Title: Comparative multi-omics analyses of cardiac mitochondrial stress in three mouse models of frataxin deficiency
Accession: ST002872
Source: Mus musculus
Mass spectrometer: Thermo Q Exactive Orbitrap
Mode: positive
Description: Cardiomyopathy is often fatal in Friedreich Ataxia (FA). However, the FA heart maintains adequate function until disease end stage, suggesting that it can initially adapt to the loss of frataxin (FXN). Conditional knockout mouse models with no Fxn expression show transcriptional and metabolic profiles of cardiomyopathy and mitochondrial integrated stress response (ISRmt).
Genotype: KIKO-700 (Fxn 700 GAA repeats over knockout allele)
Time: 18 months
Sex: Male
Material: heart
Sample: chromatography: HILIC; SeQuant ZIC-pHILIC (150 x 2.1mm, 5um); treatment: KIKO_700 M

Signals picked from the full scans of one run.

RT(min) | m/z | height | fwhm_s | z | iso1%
8.66 | 206.078 | 1.9e6 | 136 | 1 | 6
8.68 | 83.060 | 4.7e6 | 12 | - | -
8.68 | 167.048 | 4.8e5 | 51 | - | -
8.72 | 200.023 | 5.7e5 | 129 | - | -
8.76 | 162.102 | 6.1e5 | 17 | - | -
8.78 | 162.105 | 2.4e6 | 5 | - | -
8.78 | 123.055 | 1.8e6 | 16 | - | -
8.78 | 81.045 | 1.1e6 | 9 | - | -
8.78 | 140.002 | 5.7e5 | 46 | 1 | 5
8.78 | 162.100 | 5.1e5 | 16 | - | -
8.82 | 162.113 | 3.6e8 | 20 | 1 | 8
8.82 | 160.134 | 6.7e7 | 15 | 1 | 0
8.82 | 122.081 | 7.4e6 | 5 | - | -
8.82 | 161.137 | 5.6e6 | 15 | - | -
8.82 | 163.110 | 1.3e6 | 18 | 1 | 6
8.84 | 83.060 | 4.6e6 | 16 | - | -
8.84 | 184.095 | 3.3e6 | 15 | 1 | 8
8.84 | 321.239 | 1.7e6 | 10 | 1 | 15
8.84 | 301.107 | 5.6e5 | 15 | - | -
8.86 | 323.218 | 4.0e6 | 12 | 1 | 15
8.88 | 83.060 | 4.6e6 | 6 | - | -
8.90 | 265.212 | 5.6e6 | 10 | 1 | 14
8.92 | 146.118 | 7.3e6 | 18 | - | -
8.94 | 243.184 | 5.0e5 | 9 | - | -
8.96 | 104.107 | 7.9e7 | 10 | 1 | 6
8.99 | 122.076 | 1.3e6 | 14 | - | -
8.99 | 147.121 | 5.9e5 | 17 | - | -
8.99 | 136.076 | 4.7e5 | 18 | - | -
9.01 | 104.071 | 5.4e6 | 7 | - | -
9.01 | 182.081 | 3.6e6 | 18 | 1 | 11
9.01 | 124.076 | 4.5e5 | 10 | - | -
9.03 | 122.077 | 1.6e6 | 9 | - | -
9.05 | 220.049 | 1.3e6 | 21 | 1 | 6
9.07 | 122.081 | 2.8e8 | 17 | 1 | 0
9.07 | 123.085 | 1.2e7 | 17 | 1 | 15
9.09 | 261.076 | 2.1e6 | 20 | 1 | 9
9.09 | 123.055 | 1.7e6 | 25 | - | -
9.09 | 204.072 | 1.5e6 | 22 | 1 | 11
9.09 | 341.123 | 1.3e6 | 18 | 1 | 9
9.09 | 265.125 | 8.9e5 | 18 | - | -
9.09 | 170.093 | 7.6e5 | 4 | - | -
9.09 | 226.054 | 7.2e5 | 25 | 1 | 13
9.09 | 302.053 | 4.9e5 | 23 | - | -
9.09 | 242.031 | 4.8e5 | 25 | - | -
9.11 | 104.071 | 6.9e6 | 11 | 1 | 5
9.11 | 122.077 | 2.2e6 | 9 | - | -
9.11 | 251.141 | 1.6e6 | 11 | 1 | 16
9.11 | 333.169 | 1.1e6 | 14 | 1 | 13
9.11 | 122.087 | 9.9e5 | 15 | 1 | 8
9.11 | 273.123 | 5.1e5 | 15 | 1 | 9
9.11 | 122.075 | 4.5e5 | 18 | 3 | 17
9.15 | 357.213 | 4.9e6 | 15 | 1 | 18
9.15 | 212.095 | 4.3e6 | 14 | 1 | 8
9.15 | 122.077 | 1.6e6 | 11 | - | -
9.15 | 123.078 | 1.0e6 | 19 | - | -
9.15 | 126.103 | 9.3e5 | 4 | - | -
9.15 | 247.167 | 5.7e5 | 52 | - | -
9.17 | 136.062 | 1.6e6 | 16 | - | -
9.17 | 105.042 | 4.8e5 | 212 | - | -
9.19 | 122.078 | 1.1e6 | 7 | - | -
9.21 | 170.093 | 4.3e6 | 13 | 1 | 9
9.25 | 86.096 | 6.2e5 | 19 | 1 | 6
9.25 | 144.066 | 6.2e5 | 13 | 1 | 6
9.27 | 118.086 | 2.8e6 | 43 | 1 | 6
9.27 | 161.092 | 2.1e6 | 14 | - | -
9.27 | 204.098 | 4.6e5 | 15 | 1 | 10
9.30 | 175.108 | 6.2e5 | 14 | 1 | 7
9.32 | 126.103 | 4.7e6 | 26 | - | -
9.34 | 176.128 | 2.4e6 | 6 | 1 | 10
9.34 | 205.069 | 6.0e5 | 15 | - | -
9.38 | 136.062 | 1.3e6 | 21 | - | -
9.38 | 194.103 | 7.7e5 | 13 | 1 | 7
9.38 | 204.123 | 6.1e5 | 47 | - | -
9.38 | 106.086 | 5.8e5 | 5 | - | -
9.40 | 284.134 | 2.2e6 | 17 | 1 | 10
9.58 | 106.086 | 2.1e6 | 19 | 1 | 4
9.60 | 166.054 | 5.5e5 | 10 | - | -
9.60 | 252.144 | 5.1e5 | 16 | 1 | 12
9.68 | 262.129 | 6.6e6 | 12 | - | -
9.68 | 234.077 | 7.0e5 | 9 | 1 | 6
9.68 | 131.118 | 6.2e5 | 14 | 1 | 8
9.73 | 786.166 | 5.4e5 | 14 | 1 | 29
9.75 | 136.062 | 1.4e6 | 6 | - | -
9.75 | 132.067 | 7.6e5 | 6 | - | -
9.77 | 280.092 | 2.9e6 | 7 | 1 | 8
9.77 | 123.055 | 1.9e6 | 21 | - | -
9.77 | 350.102 | 6.1e5 | 10 | 1 | 13
9.79 | 285.128 | 1.7e6 | 28 | 1 | 8
9.79 | 241.130 | 5.5e5 | 15 | 1 | 12
9.79 | 542.233 | 4.8e5 | 6 | - | -
9.81 | 416.198 | 8.0e5 | 25 | 1 | 13
9.83 | 132.071 | 2.5e6 | 16 | - | -
9.83 | 132.069 | 1.5e6 | 23 | - | -
9.83 | 651.319 | 4.4e5 | 13 | 1 | 30
9.85 | 258.110 | 2.8e7 | 15 | 1 | 9
9.87 | 389.180 | 3.4e6 | 13 | 1 | 15
9.89 | 132.077 | 7.6e8 | 7 | - | -
9.89 | 133.074 | 7.6e6 | 7 | - | -
9.89 | 83.060 | 4.2e6 | 43 | - | -
9.93 | 132.072 | 6.6e6 | 11 | - | -
9.93 | 136.048 | 1.1e6 | 31 | - | -
9.95 | 90.055 | 7.6e6 | 10 | - | -
9.95 | 122.081 | 6.1e6 | 14 | - | -
9.95 | 656.356 | 1.6e6 | 19 | 1 | 27
9.95 | 72.055 | 4.3e5 | 8 | - | -
9.97 | 787.425 | 1.3e6 | 18 | 1 | 31
9.97 | 87.079 | 4.4e5 | 19 | - | -
9.99 | 132.077 | 8.6e8 | 14 | 1 | 4
9.99 | 263.146 | 1.2e8 | 19 | 1 | 9
9.99 | 525.286 | 1.1e7 | 18 | 1 | 18
9.99 | 133.074 | 8.4e6 | 12 | 1 | 5
9.99 | 154.059 | 3.6e6 | 31 | - | -
9.99 | 264.143 | 2.0e6 | 18 | - | -
9.99 | 81.045 | 1.2e6 | 72 | - | -
9.99 | 229.155 | 4.5e5 | 4 | - | -
9.99 | 253.061 | 4.5e5 | 21 | - | -
10.01 | 136.062 | 2.0e6 | 33 | - | -
10.01 | 394.216 | 1.2e6 | 18 | - | -
10.01 | 852.961 | 4.6e5 | 14 | 2 | 68
10.03 | 123.055 | 2.3e6 | 17 | - | -
10.03 | 263.161 | 7.2e5 | 19 | - | -
10.03 | 263.158 | 5.9e5 | 18 | - | -
10.03 | 115.050 | 5.6e5 | 17 | - | -
10.03 | 918.495 | 5.0e5 | 16 | 2 | 59
10.05 | 90.055 | 2.1e7 | 6 | - | -
10.05 | 156.077 | 7.8e6 | 6 | - | -
10.07 | 115.070 | 2.7e6 | 10 | - | -
10.07 | 132.088 | 6.1e5 | 16 | - | -
10.07 | 114.070 | 5.9e5 | 32 | - | -
10.07 | 132.117 | 5.0e5 | 16 | - | -
10.09 | 362.169 | 4.5e5 | 17 | - | -
10.11 | 230.096 | 9.1e6 | 19 | 1 | 9
10.11 | 186.106 | 2.6e6 | 17 | 1 | 10
10.11 | 245.107 | 9.3e5 | 19 | 1 | 13
10.11 | 115.063 | 6.6e5 | 11 | - | -
10.11 | 754.374 | 4.8e5 | 10 | 1 | 39
10.11 | 678.338 | 4.6e5 | 25 | 1 | 27
10.11 | 249.156 | 4.4e5 | 29 | - | -
10.13 | 156.077 | 1.1e7 | 5 | - | -
10.13 | 120.066 | 7.9e6 | 16 | 1 | 5
10.15 | 114.066 | 5.7e7 | 42 | 1 | 4
10.15 | 90.055 | 2.9e7 | 4 | 1 | 3
10.15 | 361.166 | 2.9e6 | 18 | - | -
10.15 | 102.055 | 5.7e5 | 19 | - | -
10.15 | 190.130 | 4.3e5 | 11 | - | -
10.17 | 262.129 | 4.2e7 | 11 | 1 | 12
10.17 | 133.074 | 4.6e6 | 12 | - | -
10.17 | 83.060 | 4.0e6 | 26 | - | -
10.17 | 229.155 | 1.6e6 | 5 | - | -
10.17 | 131.082 | 1.0e6 | 16 | - | -
10.17 | 115.063 | 6.8e5 | 17 | - | -
10.17 | 204.123 | 5.9e5 | 16 | - | -
10.17 | 343.165 | 5.6e5 | 21 | - | -
10.17 | 232.092 | 4.7e5 | 17 | - | -
10.17 | 218.139 | 4.5e5 | 4 | - | -
10.19 | 383.148 | 4.4e5 | 7 | - | -
10.21 | 90.055 | 2.7e7 | 9 | - | -
10.21 | 252.078 | 1.1e6 | 9 | 1 | 11
10.25 | 156.077 | 2.4e7 | 7 | 1 | 7
10.25 | 122.081 | 5.7e6 | 7 | - | -
10.25 | 115.070 | 1.9e6 | 31 | - | -
10.25 | 178.059 | 1.1e6 | 7 | - | -
10.25 | 218.139 | 4.3e5 | 6 | - | -
10.27 | 247.058 | 3.5e6 | 10 | 1 | 6
10.27 | 269.040 | 1.4e6 | 7 | 1 | 6
10.27 | 146.093 | 9.0e5 | 12 | - | -
10.27 | 110.071 | 4.9e5 | 20 | 1 | 14
10.29 | 167.049 | 1.2e6 | 4 | - | -
10.29 | 162.076 | 6.0e5 | 10 | - | -
10.29 | 247.167 | 5.0e5 | 22 | 1 | 16
10.31 | 122.081 | 6.7e6 | 37 | - | -
10.31 | 110.027 | 3.8e6 | 12 | 1 | 3
10.31 | 215.070 | 5.4e5 | 8 | - | -
10.33 | 248.113 | 2.8e7 | 10 | 1 | 11
10.35 | 126.016 | 1.4e6 | 15 | - | -
10.35 | 235.042 | 4.4e5 | 12 | - | -
10.37 | 126.016 | 1.6e6 | 5 | - | -
10.37 | 108.011 | 8.5e5 | 5 | - | -
10.41 | 171.149 | 1.5e6 | 261 | - | -
10.41 | 234.097 | 4.3e5 | 11 | - | -
10.41 | 246.022 | 4.2e5 | 24 | - | -
10.43 | 167.049 | 4.6e7 | 7 | - | -
10.45 | 126.017 | 4.1e6 | 8 | - | -
10.45 | 84.044 | 2.3e6 | 6 | - | -
10.45 | 147.070 | 2.0e6 | 6 | - | -
10.45 | 148.004 | 1.1e6 | 25 | - | -
10.45 | 398.034 | 4.2e5 | 29 | - | -
10.47 | 127.025 | 1.3e7 | 16 | - | -
10.47 | 127.021 | 4.7e6 | 16 | - | -
10.47 | 518.093 | 3.9e6 | 13 | 1 | 13
10.47 | 169.045 | 2.2e6 | 18 | 1 | 5
10.47 | 751.096 | 1.8e6 | 13 | 1 | 26
10.47 | 393.078 | 1.8e6 | 12 | 1 | 4
10.47 | 126.030 | 8.2e5 | 15 | 3 | 25
10.47 | 251.026 | 5.1e5 | 13 | - | -
10.47 | 95.060 | 4.6e5 | 101 | - | -
10.47 | 768.123 | 4.6e5 | 12 | 1 | 52
10.47 | 893.138 | 4.4e5 | 14 | 1 | 36
10.49 | 143.049 | 2.1e7 | 16 | 1 | 2
10.49 | 501.067 | 1.6e7 | 13 | 1 | 12
10.49 | 626.081 | 9.8e6 | 13 | 1 | 15
10.49 | 876.112 | 1.5e6 | 13 | - | -
10.49 | 878.108 | 5.5e5 | 12 | - | -
10.49 | 147.065 | 5.1e5 | 11 | - | -
10.49 | 147.086 | 5.0e5 | 18 | - | -
10.51 | 126.022 | 5.8e8 | 16 | 1 | 0
10.51 | 251.037 | 6.3e7 | 14 | 1 | 3
10.51 | 376.052 | 1.3e7 | 13 | 1 | 8
10.51 | 83.060 | 4.2e6 | 11 | - | -
10.51 | 147.071 | 3.2e6 | 14 | - | -
10.51 | 108.011 | 2.5e6 | 8 | - | -
10.51 | 168.052 | 2.2e6 | 16 | 1 | 13
10.51 | 127.019 | 2.1e6 | 18 | - | -
10.51 | 272.091 | 1.6e6 | 14 | 1 | 10
10.51 | 643.108 | 8.4e5 | 12 | 1 | 20
10.51 | 130.044 | 8.3e5 | 11 | - | -
10.53 | 647.136 | 2.9e6 | 13 | 1 | 23
10.53 | 897.166 | 1.0e6 | 14 | 1 | 33
10.53 | 252.035 | 4.6e5 | 15 | - | -
10.55 | 147.077 | 4.2e8 | 15 | 1 | 6
10.55 | 130.050 | 1.3e8 | 15 | 1 | 0
10.55 | 171.077 | 1.2e7 | 17 | 1 | 8
10.55 | 131.053 | 7.1e6 | 17 | 1 | 10
10.55 | 522.121 | 6.8e6 | 13 | 1 | 16
10.55 | 126.027 | 4.5e6 | 16 | - | -
10.55 | 126.017 | 3.6e6 | 19 | - | -
10.55 | 101.071 | 2.4e6 | 14 | 1 | 3
10.55 | 772.151 | 1.4e6 | 14 | 1 | 27
10.55 | 114.091 | 1.1e6 | 173 | - | -
10.55 | 132.102 | 5.9e5 | 57 | - | -
10.55 | 102.055 | 5.6e5 | 12 | - | -
10.55 | 384.090 | 5.5e5 | 13 | - | -
10.55 | 114.068 | 5.5e5 | 7 | - | -
10.57 | 84.044 | 3.5e6 | 8 | 1 | 6
10.57 | 148.074 | 3.1e6 | 17 | - | -
10.57 | 126.018 | 2.9e6 | 7 | - | -
10.57 | 397.106 | 8.5e5 | 12 | - | -
10.57 | 126.031 | 6.3e5 | 15 | - | -
10.59 | 136.062 | 1.9e6 | 19 | - | -
10.59 | 131.047 | 4.3e5 | 19 | - | -
10.61 | 90.055 | 2.4e6 | 8 | - | -
10.61 | 147.084 | 1.2e6 | 16 | - | -
10.61 | 147.089 | 4.6e5 | 13 | - | -
10.63 | 83.060 | 3.8e6 | 11 | - | -
10.63 | 104.071 | 2.4e6 | 12 | 1 | 4
10.65 | 371.316 | 1.3e6 | 129 | - | -
10.65 | 158.154 | 6.4e5 | 948 | - | -
10.67 | 293.146 | 1.2e6 | 13 | 1 | 11
10.69 | 123.055 | 2.7e6 | 38 | - | -
10.71 | 198.124 | 5.7e5 | 13 | 1 | 10
10.73 | 133.061 | 5.5e6 | 5 | - | -
10.73 | 84.044 | 2.4e6 | 16 | - | -
10.75 | 291.119 | 1.0e6 | 17 | 1 | 13
10.75 | 231.109 | 7.7e5 | 11 | 1 | 9
10.75 | 273.108 | 5.5e5 | 14 | 1 | 15
10.77 | 309.129 | 7.7e6 | 17 | 1 | 12
10.77 | 148.080 | 6.1e6 | 6 | - | -
10.77 | 76.039 | 4.7e6 | 5 | - | -
10.77 | 73.789 | 5.7e5 | 12 | - | -
10.79 | 132.077 | 1.4e7 | 9 | - | -
10.79 | 220.118 | 1.4e6 | 11 | 1 | 8
10.79 | 147.072 | 6.2e5 | 7 | - | -
10.79 | 789.132 | 5.8e5 | 11 | 1 | 33
10.79 | 168.044 | 5.8e5 | 17 | - | -
10.83 | 664.117 | 1.9e7 | 13 | 1 | 25
10.83 | 133.061 | 1.1e7 | 9 | 1 | 5
10.83 | 156.077 | 7.6e6 | 6 | - | -
10.83 | 73.789 | 8.5e5 | 9 | - | -
10.87 | 212.095 | 1.8e7 | 13 | 1 | 7
10.87 | 76.039 | 9.2e6 | 7 | 1 | 2
10.87 | 123.055 | 7.6e6 | 25 | 1 | 6
10.87 | 332.562 | 3.7e6 | 9 | 2 | 22
10.87 | 117.066 | 1.1e6 | 13 | 1 | 4
10.87 | 228.098 | 9.2e5 | 12 | 1 | 9
10.87 | 194.085 | 7.3e5 | 17 | 1 | 10
10.87 | 171.113 | 7.2e5 | 30 | - | -
10.87 | 266.124 | 6.1e5 | 13 | 1 | 12
10.87 | 198.089 | 5.5e5 | 15 | 1 | 8
10.89 | 227.114 | 8.5e6 | 10 | 1 | 11
10.89 | 156.077 | 8.2e6 | 7 | - | -
10.89 | 118.061 | 5.8e6 | 13 | 1 | 3
10.89 | 686.100 | 5.8e5 | 12 | 1 | 26
10.89 | 298.088 | 4.2e5 | 7 | 2 | 25
10.91 | 76.039 | 7.6e6 | 7 | 1 | 3
10.91 | 338.156 | 8.0e5 | 12 | 1 | 12
10.93 | 132.077 | 1.5e7 | 7 | - | -
10.93 | 122.081 | 6.4e6 | 74 | - | -
10.93 | 216.063 | 2.8e6 | 11 | 1 | 5
10.95 | 118.086 | 2.2e6 | 6 | - | -
10.95 | 426.048 | 1.2e6 | 6 | 1 | 14
10.97 | 261.145 | 1.3e7 | 11 | 1 | 11
10.97 | 399.145 | 4.1e6 | 12 | 1 | 15
10.97 | 106.050 | 3.3e6 | 12 | 1 | 4
10.99 | 559.159 | 1.6e6 | 12 | 1 | 23
10.99 | 113.071 | 7.0e5 | 6 | - | -
11.01 | 370.053 | 1.0e6 | 21 | - | -
11.03 | 200.103 | 5.3e5 | 13 | 1 | 8
11.05 | 176.103 | 4.4e7 | 16 | 1 | 7
11.05 | 159.077 | 1.3e7 | 16 | 1 | 7
11.05 | 83.060 | 4.3e6 | 28 | - | -
11.05 | 177.101 | 5.0e5 | 16 | - | -
11.07 | 113.071 | 7.7e5 | 10 | 1 | 8
11.09 | 348.071 | 1.1e8 | 14 | 1 | 10
11.09 | 666.133 | 5.4e6 | 14 | 1 | 26
11.09 | 695.134 | 4.2e6 | 12 | 1 | 25
11.09 | 220.082 | 5.0e5 | 17 | 1 | 13
11.11 | 136.062 | 4.0e6 | 39 | 1 | 7
11.11 | 260.136 | 7.3e5 | 18 | 1 | 7
11.15 | 531.137 | 3.1e6 | 12 | 1 | 17
11.17 | 162.113 | 1.7e6 | 5 | - | -
11.17 | 90.055 | 1.1e6 | 133 | - | -
11.17 | 635.139 | 8.7e5 | 12 | 1 | 21
11.19 | 184.074 | 8.6e7 | 13 | 1 | 5
11.19 | 288.075 | 5.2e6 | 15 | 1 | 9
11.19 | 270.064 | 3.6e6 | 15 | 1 | 9
11.19 | 104.071 | 7.7e5 | 8 | - | -
11.21 | 367.140 | 6.9e5 | 10 | 1 | 14
11.23 | 379.129 | 7.6e5 | 12 | 1 | 13
11.25 | 262.051 | 1.0e6 | 18 | 1 | 5
11.25 | 655.155 | 8.0e5 | 13 | 1 | 29
11.25 | 491.158 | 5.0e5 | 11 | 1 | 16
11.27 | 595.159 | 5.5e5 | 10 | 1 | 24
11.27 | 179.049 | 5.0e5 | 16 | 1 | 7
11.29 | 308.091 | 5.9e7 | 15 | 1 | 11
11.29 | 83.061 | 3.6e6 | 7 | - | -
11.29 | 245.113 | 2.5e6 | 11 | 1 | 11
11.31 | 148.061 | 4.1e6 | 4 | - | -
11.31 | 104.071 | 9.1e5 | 21 | - | -
11.31 | 326.109 | 4.9e5 | 12 | 1 | 13
11.33 | 118.086 | 1.8e6 | 35 | - | -
11.33 | 615.176 | 1.1e6 | 12 | 1 | 25
11.33 | 136.097 | 6.4e5 | 27 | 1 | 7
11.33 | 126.022 | 5.5e5 | 31 | - | -
11.40 | 84.044 | 1.3e6 | 5 | - | -
11.42 | 330.073 | 5.9e6 | 11 | 1 | 11
11.42 | 346.047 | 4.8e5 | 10 | 1 | 15
11.46 | 156.077 | 3.0e6 | 40 | 1 | 7
11.46 | 148.055 | 1.4e6 | 15 | - | -
11.46 | 81.045 | 9.3e5 | 301 | - | -
11.46 | 198.043 | 4.5e5 | 13 | - | -
11.48 | 123.055 | 3.5e6 | 18 | - | -
11.50 | 148.061 | 2.3e8 | 12 | 1 | 6
11.50 | 130.050 | 2.8e7 | 13 | 1 | 0
11.50 | 102.055 | 3.2e6 | 13 | 1 | 5
11.50 | 171.077 | 3.1e6 | 13 | 1 | 7
11.50 | 84.045 | 2.3e6 | 11 | 1 | 4
11.50 | 131.053 | 1.5e6 | 13 | 1 | 2
11.50 | 149.058 | 9.5e5 | 13 | - | -
11.50 | 295.114 | 6.7e5 | 13 | 1 | 16
11.50 | 192.025 | 5.6e5 | 15 | - | -
11.50 | 333.061 | 4.9e5 | 13 | 1 | 12
11.52 | 212.095 | 6.7e6 | 26 | 1 | 6
11.52 | 194.085 | 4.4e5 | 31 | - | -
11.52 | 310.113 | 4.2e5 | 10 | 1 | 12
11.54 | 148.069 | 5.3e5 | 13 | - | -
11.56 | 435.128 | 1.4e6 | 12 | 1 | 15
11.58 | 288.075 | 3.1e6 | 15 | 1 | 8
11.58 | 310.057 | 8.2e5 | 13 | 1 | 11
11.58 | 134.045 | 7.3e5 | 4 | - | -
11.60 | 768.124 | 9.4e5 | 15 | 1 | 25
11.62 | 231.098 | 2.0e6 | 15 | 1 | 10
11.64 | 83.060 | 3.3e6 | 12 | - | -
11.64 | 162.076 | 1.1e6 | 14 | 1 | 7
11.66 | 489.115 | 3.9e6 | 12 | 1 | 16
11.70 | 511.098 | 5.9e5 | 14 | - | -
11.72 | 147.077 | 4.5e6 | 11 | - | -
11.74 | 134.045 | 1.6e7 | 13 | 1 | 4
11.74 | 88.039 | 1.1e6 | 11 | 1 | 3
11.74 | 116.034 | 1.0e6 | 11 | 1 | 5
11.76 | 178.009 | 6.4e5 | 15 | 1 | 5
11.83 | 206.152 | 9.1e5 | 23 | - | -
11.85 | 118.086 | 2.3e6 | 115 | - | -
11.85 | 137.071 | 1.6e6 | 53 | 1 | 7
11.85 | 104.071 | 9.2e5 | 285 | - | -
11.85 | 249.064 | 7.4e5 | 19 | 1 | 8
11.89 | 233.150 | 9.0e5 | 8 | 1 | 10
11.94 | 132.077 | 4.6e6 | 34 | - | -
11.96 | 173.021 | 9.3e6 | 5 | - | -
11.96 | 310.114 | 4.5e6 | 13 | 1 | 12
11.96 | 147.077 | 3.3e6 | 8 | - | -
11.96 | 292.103 | 1.3e6 | 10 | 1 | 12
11.98 | 384.115 | 3.1e6 | 9 | 1 | 15
12.00 | 202.071 | 5.1e5 | 9 | 1 | 9
12.02 | 83.060 | 2.9e6 | 20 | - | -
12.02 | 268.104 | 6.5e5 | 309 | - | -
12.04 | 173.021 | 1.3e7 | 9 | 1 | 3
12.04 | 142.027 | 5.6e6 | 14 | 1 | 2
12.04 | 345.035 | 2.5e6 | 11 | 1 | 7
12.04 | 140.011 | 2.3e6 | 13 | 1 | 2
12.04 | 98.984 | 1.1e6 | 13 | - | -
12.04 | 190.048 | 1.1e6 | 13 | 1 | 3
12.04 | 242.079 | 4.9e5 | 11 | 1 | 9
12.04 | 214.048 | 4.3e5 | 13 | - | -
12.06 | 195.003 | 2.2e6 | 14 | 1 | 3
12.06 | 314.040 | 1.2e6 | 13 | 1 | 6
12.06 | 367.017 | 5.8e5 | 14 | - | -
12.10 | 324.129 | 7.8e5 | 13 | 1 | 14
12.12 | 560.080 | 8.1e5 | 13 | 1 | 19
12.17 | 293.098 | 6.8e5 | 14 | 1 | 11
12.21 | 123.055 | 2.8e6 | 6 | - | -
